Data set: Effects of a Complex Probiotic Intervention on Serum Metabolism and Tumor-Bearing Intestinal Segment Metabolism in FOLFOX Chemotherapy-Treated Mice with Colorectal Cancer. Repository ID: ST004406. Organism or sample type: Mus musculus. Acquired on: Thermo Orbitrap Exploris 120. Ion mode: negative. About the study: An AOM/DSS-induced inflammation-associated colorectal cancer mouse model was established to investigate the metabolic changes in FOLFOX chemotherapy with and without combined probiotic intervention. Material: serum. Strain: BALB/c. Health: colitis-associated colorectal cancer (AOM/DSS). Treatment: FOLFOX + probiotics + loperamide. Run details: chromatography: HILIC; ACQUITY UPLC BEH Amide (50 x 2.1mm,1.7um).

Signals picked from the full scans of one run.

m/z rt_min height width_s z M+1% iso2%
85.285 1.68 4.3e5 3 - - -
257.067 1.68 4.1e5 6 - - -
217.029 1.68 3.7e5 6 - - -
227.043 1.68 3.5e5 9 - - -
861.548 1.68 3.2e5 7 - - -
538.292 1.68 3.2e5 6 - - -
614.393 1.68 3.1e5 3 - - -
119.034 1.68 3.0e5 6 - - -
840.489 1.68 2.8e5 3 - - -
863.631 1.68 2.6e5 3 - - -
808.612 1.68 2.6e5 7 - - -
231.027 1.68 2.6e5 5 - - -
852.535 1.68 2.5e5 13 - - -
903.588 1.68 2.4e5 11 - - -
380.173 1.68 2.4e5 3 - - -
251.095 1.68 2.2e5 13 - - -
865.641 1.68 2.0e5 3 - - -
212.001 1.68 1.8e5 3 - - -
157.061 1.68 1.7e5 7 - - -
80.965 1.68 1.7e5 6 - - -
883.614 1.69 1.4e6 3 1 58 -
883.528 1.69 1.4e6 5 1 59 -
869.669 1.69 1.2e6 5 1 59 -
283.190 1.69 1.0e6 5 1 21 -
226.011 1.69 1.0e6 5 - - -
250.107 1.69 9.0e5 3 - - -
394.102 1.69 9.0e5 3 - - -
228.042 1.69 8.4e5 3 - - -
74.024 1.69 4.3e5 3 - - -
205.028 1.69 4.1e5 5 - - -
895.576 1.69 3.5e5 4 - - -
838.483 1.69 3.4e5 3 - - -
296.098 1.69 3.4e5 9 - - -
198.017 1.69 3.2e5 5 - - -
901.542 1.69 3.2e5 11 - - -
165.018 1.69 3.1e5 7 - - -
195.032 1.69 3.1e5 5 - - -
163.039 1.69 2.7e5 13 - - -
146.965 1.69 2.7e5 7 - - -
911.646 1.69 2.6e5 4 - - -
184.385 1.69 2.4e5 7 - - -
469.099 1.69 1.9e5 6 - - -
593.271 1.69 1.7e5 5 - - -
298.069 1.70 1.9e6 15 - - -
82.170 1.70 1.8e6 8 - - -
285.206 1.70 1.3e6 6 1 17 -
815.626 1.70 9.1e5 3 1 47 -
267.107 1.70 7.7e5 3 - - -
84.951 1.70 6.8e5 8 - - -
843.657 1.70 6.0e5 4 1 63 -
179.988 1.70 3.6e5 15 - - -
243.170 1.70 3.5e5 3 - - -
841.641 1.70 3.2e5 3 - - -
857.672 1.70 2.7e5 3 - - -
211.000 1.70 2.7e5 11 - - -
332.075 1.70 2.5e5 4 - - -
142.050 1.70 2.5e5 18 - - -
329.151 1.70 2.1e5 15 - - -
221.023 1.70 1.3e5 3 - - -
163.060 1.71 1.6e6 5 - - -
82.282 1.71 8.4e5 7 - - -
785.577 1.71 7.7e5 5 1 54 -
283.986 1.71 6.0e5 3 - - -
87.735 1.71 6.0e5 5 - - -
81.724 1.71 5.6e5 8 - - -
300.065 1.71 5.5e5 13 - - -
716.576 1.71 5.2e5 5 - - -
817.639 1.71 4.9e5 4 1 77 -
803.628 1.71 4.6e5 4 1 51 -
813.607 1.71 4.1e5 3 - - -
113.024 1.71 3.9e5 13 - - -
593.871 1.71 3.2e5 4 - - -
170.081 1.71 3.0e5 4 - - -
801.609 1.71 2.7e5 3 - - -
592.361 1.71 2.1e5 3 - - -
893.581 1.71 1.9e5 7 - - -
87.511 1.71 1.9e5 4 - - -
431.096 1.72 9.9e5 3 - - -
131.034 1.72 9.0e5 14 - - -
112.985 1.72 8.2e5 23 - - -
87.045 1.72 7.5e5 13 - - -
345.169 1.72 6.9e5 3 - - -
859.601 1.72 4.1e5 6 - - -
773.577 1.72 3.5e5 6 - - -
819.491 1.72 3.0e5 6 - - -
192.958 1.72 2.9e5 11 - - -
87.846 1.72 2.9e5 5 - - -
256.235 1.73 1.5e6 87 1 9 -
819.537 1.73 1.2e6 7 - - -
147.066 1.73 7.2e5 9 - - -
835.512 1.73 6.4e5 5 1 46 31
821.538 1.73 4.0e5 6 - - -
82.172 1.73 3.7e5 8 - - -
415.159 1.73 3.3e5 3 - - -
924.598 1.73 2.4e5 5 - - -
133.050 1.73 2.2e5 6 - - -
185.042 1.73 1.9e5 8 - - -
381.145 1.73 1.9e5 3 - - -
82.393 1.73 1.9e5 4 - - -
76.394 1.73 1.4e5 5 - - -
116.928 1.74 8.6e5 15 - - -
685.525 1.74 7.8e5 8 1 55 -
605.298 1.74 7.4e5 5 - - -
134.060 1.74 6.2e5 3 - - -
214.026 1.74 5.8e5 3 - - -
129.055 1.74 5.6e5 6 - - -
151.947 1.74 4.3e5 11 - - -
580.863 1.74 4.2e5 4 - - -
595.381 1.74 3.1e5 7 - - -
221.154 1.74 2.0e5 13 - - -
223.027 1.74 2.0e5 3 - - -
89.512 1.74 1.7e5 4 - - -
325.183 1.74 1.6e5 11 - - -
197.092 1.74 1.6e5 11 - - -
762.541 1.75 2.2e6 9 - - -
725.516 1.75 2.1e6 8 1 40 10
843.579 1.75 1.8e6 6 1 46 -
176.038 1.75 1.7e6 3 - - -
182.075 1.75 1.6e6 3 - - -
219.058 1.75 9.4e5 3 - - -
84.843 1.75 9.2e5 5 - - -
373.185 1.75 8.8e5 5 - - -
744.561 1.75 7.1e5 6 1 46 -
139.092 1.75 5.1e5 3 - - -
878.599 1.75 4.2e5 3 1 83 -
189.058 1.75 4.2e5 3 - - -
884.632 1.75 3.8e5 3 - - -
335.100 1.75 3.0e5 3 - - -
553.301 1.75 3.0e5 3 - - -
750.412 1.75 3.0e5 3 - - -
190.397 1.75 2.7e5 5 - - -
159.029 1.75 2.3e5 15 - - -
820.495 1.75 2.3e5 3 - - -
111.019 1.75 1.7e5 5 - - -
84.954 1.75 1.3e5 4 - - -
84.396 1.76 8.3e5 7 - - -
253.216 1.76 6.4e5 24 - - -
859.554 1.76 6.2e5 6 1 56 -
73.029 1.76 5.9e5 20 - - -
874.662 1.76 5.1e5 3 - - -
181.086 1.76 5.1e5 3 - - -
820.538 1.76 4.8e5 6 - - -
673.525 1.76 3.8e5 6 1 56 -
687.503 1.76 3.7e5 9 - - -
520.375 1.76 3.3e5 5 - - -
294.178 1.76 2.8e5 13 - - -
237.060 1.76 2.5e5 3 - - -
597.301 1.76 1.7e5 6 - - -
218.005 1.76 1.6e5 9 - - -
531.315 1.78 1.0e6 3 - - -
393.263 1.78 5.9e5 6 1 28 -
83.063 1.78 4.7e5 6 - - -
265.118 1.78 4.0e5 3 - - -
187.097 1.78 3.6e5 5 - - -
80.391 1.78 2.4e5 6 - - -
566.380 1.78 2.0e5 3 - - -
83.174 1.78 1.8e5 4 - - -
439.196 1.78 1.8e5 3 - - -
614.452 1.79 1.1e6 3 1 34 -
750.537 1.79 9.4e5 7 - - -
803.586 1.79 9.3e5 5 1 47 -
701.558 1.79 8.9e5 3 1 40 -
552.306 1.79 8.0e5 3 - - -
642.484 1.79 7.6e5 3 - - -
177.040 1.79 5.4e5 13 - - -
643.488 1.79 5.3e5 3 1 44 -
99.008 1.79 4.6e5 17 - - -
75.008 1.79 4.4e5 15 - - -
975.570 1.79 2.9e5 3 - - -
112.051 1.79 2.2e5 9 - - -
709.503 1.80 1.9e6 6 1 49 40
481.234 1.80 8.2e5 3 - - -
457.234 1.80 7.5e5 3 - - -
630.322 1.80 6.9e5 5 - - -
193.050 1.80 6.1e5 5 - - -
97.040 1.80 5.3e5 13 - - -
119.016 1.80 4.9e5 7 - - -
566.322 1.80 4.5e5 3 - - -
518.359 1.80 3.7e5 5 - - -
139.037 1.80 3.5e5 3 - - -
606.324 1.80 3.4e5 5 - - -
219.174 1.80 3.2e5 13 - - -
669.445 1.80 3.0e5 4 - - -
298.183 1.80 2.7e5 3 - - -
299.072 1.80 2.5e5 12 - - -
646.370 1.80 2.5e5 5 - - -
731.532 1.80 2.3e5 5 - - -
529.299 1.81 2.1e6 3 - - -
435.250 1.81 1.4e6 4 1 28 -
642.425 1.81 1.2e6 5 1 40 26
115.039 1.81 1.1e6 9 - - -
307.094 1.81 7.0e5 5 - - -
624.386 1.81 6.4e5 4 1 30 -
463.281 1.81 6.4e5 3 - - -
129.055 1.81 5.0e5 14 - - -
960.625 1.81 3.9e5 3 - - -
632.262 1.81 3.8e5 3 - - -
796.367 1.81 3.8e5 3 - - -
76.970 1.81 3.8e5 5 - - -
536.385 1.81 3.7e5 4 - - -
